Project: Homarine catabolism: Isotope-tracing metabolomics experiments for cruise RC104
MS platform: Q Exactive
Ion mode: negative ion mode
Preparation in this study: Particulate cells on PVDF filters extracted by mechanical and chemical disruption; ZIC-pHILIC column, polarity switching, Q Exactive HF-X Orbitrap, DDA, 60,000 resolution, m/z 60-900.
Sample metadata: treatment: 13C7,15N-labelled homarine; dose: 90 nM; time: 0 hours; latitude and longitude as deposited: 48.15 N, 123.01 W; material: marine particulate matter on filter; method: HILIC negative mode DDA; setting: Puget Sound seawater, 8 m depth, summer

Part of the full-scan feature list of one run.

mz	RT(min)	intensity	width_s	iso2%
215.0820	17.45	1.6e4	42	-
61.1150	17.47	7.2e4	5	-
212.8741	17.47	4.0e4	5	-
211.2789	17.47	3.6e4	5	-
274.9217	17.47	1.6e4	58	-
222.9142	17.47	1.4e4	56	-
61.0033	17.47	1.4e4	26	-
284.2673	17.47	1.3e4	12	-
175.0616	17.49	6.8e4	31	-
93.0081	17.49	5.1e4	23	-
272.9240	17.49	4.5e4	95	-
133.0395	17.49	3.5e4	37	-
172.0619	17.49	3.4e4	44	-
174.0663	17.49	2.5e4	25	-
183.0667	17.49	1.8e4	46	-
157.0107	17.49	1.4e4	16	-
300.9237	17.51	1.7e4	133	-
185.0824	17.53	1.9e4	49	-
61.0257	17.53	1.7e4	5	-
138.0297	17.55	3.0e4	55	-
188.0569	17.55	2.4e4	33	-
179.0565	17.55	1.9e4	28	-
176.0820	17.55	1.8e4	11	-
200.0570	17.55	1.6e4	20	-
159.0302	17.55	1.4e4	16	-
158.0713	17.55	1.4e4	42	-
122.0711	17.55	1.3e4	25	-
232.9237	17.55	1.2e4	9	-
150.9583	17.59	4.8e4	27	-
69.0081	17.59	3.1e4	13	-
76.0027	17.59	2.9e4	14	-
141.0294	17.59	1.6e4	36	-
212.0170	17.62	3.5e4	51	-
322.9180	17.62	1.7e4	33	-
293.1756	17.64	1.9e4	28	-
143.0352	17.64	1.6e4	14	-
122.9663	17.64	1.5e4	65	-
102.9873	17.64	1.5e4	47	-
125.8987	17.64	1.3e4	9	-
230.9541	17.64	1.2e4	23	-
262.4134	17.66	1.9e4	18	-
66.0084	17.68	7.0e4	18	-
115.0136	17.68	2.1e4	28	-
132.0191	17.68	1.7e4	19	-
296.8974	17.68	1.6e4	26	-
119.0350	17.68	1.5e4	19	-
108.0190	17.70	6.3e4	38	-
107.0367	17.70	2.2e4	54	-
180.0769	17.70	1.4e4	50	-
314.8807	17.72	1.8e4	52	-
255.9226	17.72	1.4e4	29	-
194.9692	17.72	1.2e4	57	-
137.0457	17.75	2.6e4	7	-
147.0301	17.75	1.5e4	27	-
118.0034	17.75	1.5e4	67	-
155.0353	17.75	1.3e4	8	-
176.0456	17.75	1.2e4	21	-
139.0501	17.79	3.3e4	47	-
200.0933	17.79	1.9e4	60	-
211.0730	17.79	1.1e4	14	-
61.1150	17.81	8.4e4	16	-
253.9022	17.83	2.2e4	21	-
212.2382	17.83	2.1e4	12	-
290.9221	17.83	1.8e4	53	-
211.7863	17.83	1.4e4	13	-
135.0300	17.86	3.0e4	12	-
146.0542	17.86	2.0e4	55	-
160.9533	17.86	1.5e4	26	-
135.0188	17.86	1.4e4	43	-
177.0407	17.86	1.3e4	26	-
158.9553	17.88	1.7e4	26	-
262.9117	17.88	1.3e4	13	-
232.9237	17.88	1.2e4	12	-
61.0008	17.90	8.4e4	9	-
162.0662	17.90	6.5e4	40	-
203.0930	17.90	1.9e4	20	-
271.9003	17.90	1.9e4	56	-
204.0882	17.90	1.6e4	76	-
103.9976	17.90	1.5e4	38	-
143.0351	17.90	1.4e4	22	-
125.0707	17.90	1.2e4	16	-
250.9626	17.90	1.1e4	12	-
212.0187	17.94	2.9e4	10	-
304.8861	17.94	1.2e4	26	-
212.2364	17.96	4.7e4	9	-
257.9471	17.96	1.8e4	60	-
237.1239	17.96	1.6e4	14	-
102.9874	17.96	1.2e4	31	-
222.9141	17.96	1.2e4	21	-
143.0702	17.96	1.2e4	23	-
111.0551	17.98	7.6e4	52	-
76.9867	17.98	4.4e4	10	-
116.0241	17.98	4.1e4	22	-
104.0241	17.98	2.8e4	19	-
149.0345	17.98	1.6e4	26	-
129.0293	17.98	1.5e4	43	-
251.4223	17.98	1.3e4	12	-
206.1623	17.98	1.2e4	40	-
84.0441	17.98	1.1e4	17	-
322.9181	17.98	1.1e4	22	-
90.0084	18.00	5.6e4	14	-
166.0612	18.00	4.1e4	7	-
146.0348	18.00	3.6e4	13	-
94.0033	18.00	3.4e4	7	-
178.0613	18.00	2.8e4	10	-
160.0618	18.00	2.6e4	27	-
94.0397	18.00	1.9e4	40	-
158.0349	18.00	1.8e4	46	-
265.9096	18.00	1.5e4	13	-
243.0995	18.00	1.4e4	17	-
85.0393	18.00	1.3e4	57	-
220.9159	18.00	1.2e4	22	-
214.9330	18.03	3.5e4	156	-
288.9577	18.05	2.3e4	33	-
92.9743	18.05	1.2e4	49	-
263.9115	18.07	2.8e4	12	-
93.0000	18.07	1.2e4	7	-
211.7865	18.07	1.2e4	18	-
273.9248	18.09	1.6e4	70	-
212.1229	18.09	1.4e4	12	-
76.0027	18.14	1.6e4	9	-
199.1695	18.14	1.5e4	56	-
121.0282	18.15	3.1e4	22	-
250.9218	18.15	1.8e4	49	-
61.1150	18.20	7.9e4	14	-
211.2789	18.20	3.9e4	13	-
314.8808	18.20	1.5e4	23	-
184.0066	18.20	1.2e4	27	-
264.9102	18.22	2.0e4	13	-
212.0255	18.22	1.6e4	90	-
61.0032	18.22	1.4e4	24	-
160.9533	18.22	1.3e4	14	-
154.0863	18.22	1.2e4	36	-
232.9237	18.24	1.5e4	44	-
114.9850	18.24	1.5e4	53	-
191.9748	18.27	7.2e4	293	-
262.9013	18.27	2.2e4	42	-
129.0293	18.27	1.5e4	44	-
254.9125	18.29	1.8e4	39	-
274.9445	18.29	1.6e4	33	-
237.1238	18.29	1.3e4	38	-
203.9282	18.29	1.3e4	25	-
144.0556	18.31	4.1e4	33	-
230.9541	18.31	1.2e4	23	-
98.9477	18.33	2.5e4	47	-
265.9101	18.33	2.0e4	10	-
220.9440	18.33	1.6e4	35	-
266.9201	18.33	1.4e4	9	-
221.1540	18.33	1.3e4	20	-
199.9563	18.33	1.2e4	16	-
61.0186	18.35	3.4e4	9	-
61.0255	18.35	1.6e4	18	-
61.1149	18.37	8.3e4	10	-
212.8741	18.37	4.0e4	10	-
211.2789	18.37	3.9e4	8	-
215.0821	18.37	2.1e4	56	-
275.9078	18.37	1.2e4	12	-
126.0297	18.39	1.9e4	39	-
274.9216	18.39	1.7e4	42	-
147.0301	18.39	1.3e4	5	-
71.0125	18.39	1.3e4	10	-
232.9643	18.39	1.3e4	17	-
92.9586	18.39	1.2e4	37	-
125.8988	18.39	1.2e4	13	-
88.0027	18.41	1.7e4	51	-
141.0294	18.41	1.7e4	13	-
188.0569	18.41	1.7e4	7	-
210.0775	18.41	1.3e4	10	-
222.9142	18.41	1.2e4	17	-
138.0661	18.44	7.5e4	25	-
66.0084	18.44	6.6e4	13	-
111.0187	18.44	5.7e4	27	-
212.0176	18.44	3.1e4	20	-
135.0300	18.44	2.7e4	12	-
158.0462	18.44	2.1e4	15	-
200.0933	18.44	1.9e4	32	-
177.0408	18.44	1.7e4	18	-
158.0713	18.44	1.6e4	21	-
132.0191	18.44	1.6e4	21	-
228.0883	18.44	1.6e4	15	-
115.0289	18.44	1.4e4	8	-
85.0030	18.44	1.3e4	24	-
99.0550	18.44	1.3e4	82	-
121.0282	18.46	3.2e4	11	-
244.9249	18.46	1.6e4	28	-
225.0886	18.46	1.5e4	20	-
340.9160	18.48	1.8e4	22	-
160.9532	18.51	1.7e4	22	-
300.9236	18.53	1.8e4	83	-
253.9021	18.53	1.6e4	15	-
166.9514	18.53	1.2e4	9	-
135.0552	18.55	3.7e4	16	-
264.4118	18.55	1.6e4	29	-
174.0775	18.55	1.5e4	74	-
243.0995	18.55	1.4e4	11	-
293.1756	18.55	1.4e4	13	-
274.9090	18.57	2.0e4	31	-
92.9742	18.57	1.6e4	21	-
122.9663	18.57	1.5e4	9	-
102.9874	18.57	1.4e4	15	-
